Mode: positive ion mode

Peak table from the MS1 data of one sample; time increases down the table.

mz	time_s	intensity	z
141.962	186	5.5e1	-
289.136	186	5.1e0	-
125.957	186	3.0e0	-
111.521	186	6.1e0	-
171.999	187	1.4e1	-
179.074	188	3.0e0	-
450.036	188	3.0e0	-
143.963	188	9.1e0	-
140.968	188	7.1e0	-
363.165	189	3.0e0	-
130.967	190	6.2e1	-
303.148	190	2.1e1	-
182.984	191	1.4e1	-
149.959	191	1.1e1	-
533.231	191	3.0e0	-
112.015	192	1.2e1	-
179.063	192	2.0e0	-
158.020	193	7.2e0	-
110.021	193	1.1e1	-
111.517	193	5.3e0	-
111.979	194	1.6e1	-
145.941	194	1.3e1	-
110.015	196	1.1e1	-
149.047	197	5.1e0	-
130.966	197	6.4e1	-
142.973	197	6.8e0	-
338.088	198	5.7e1	-
111.020	198	3.6e1	-
375.217	198	8.1e0	-
419.117	199	2.1e1	-
100.510	199	1.1e1	-
102.096	199	8.1e0	-
186.959	200	3.5e1	-
156.978	201	1.4e1	-
159.975	201	9.8e0	-
145.928	202	1.3e1	-
113.966	204	6.5e1	-
275.892	206	8.1e0	-
141.962	207	5.5e1	-
787.233	207	3.4e1	-
149.038	207	4.8e0	-
128.953	209	5.7e1	-
159.960	209	1.0e1	-
171.999	209	1.9e1	-
259.108	210	1.7e1	-
117.926	211	6.1e0	-
115.960	211	1.5e1	-
169.973	211	1.3e1	-
128.955	212	5.0e1	-
141.958	212	4.7e1	-
156.966	212	7.6e0	-
149.959	213	5.8e0	-
111.022	213	3.3e1	-
117.954	214	9.0e0	-
186.982	215	1.6e1	-
582.647	216	2.1e1	-
608.620	216	4.1e1	-
683.092	216	1.6e1	-
636.065	216	1.1e1	-
693.063	217	2.3e1	-
100.507	217	8.1e0	-
172.004	219	1.0e1	-
128.954	219	4.8e1	-
111.019	219	3.3e1	-
727.194	219	2.9e1	-
114.968	219	7.1e0	-
126.967	220	8.5e0	-
125.958	220	4.1e0	-
141.963	220	4.4e1	-
145.942	221	1.0e1	-
221.075	222	1.5e1	-
773.202	222	2.7e1	-
159.975	222	1.2e1	-
186.962	223	3.9e1	-
128.951	224	6.0e1	-
110.020	224	1.5e1	-
147.047	224	5.1e0	-
113.966	225	6.6e1	-
265.158	225	4.2e1	-
100.507	225	1.0e1	-
130.969	226	6.7e1	-
111.022	226	3.5e1	-
128.954	227	5.0e1	-
102.093	227	9.8e0	-
145.950	227	9.1e0	-
680.065	228	6.2e1	-
635.586	228	1.4e1	-
1212.299	228	5.1e0	-
112.947	229	4.1e0	-
114.989	230	5.1e0	-
245.188	230	7.6e1	-
128.951	230	5.2e1	-
580.583	230	1.6e1	-
603.120	231	9.3e1	-
634.043	231	6.0e1	-
597.150	231	3.8e1	-
683.063	231	1.3e1	-
635.057	231	7.2e1	-
111.018	232	4.1e1	-
1146.278	232	4.4e1	-
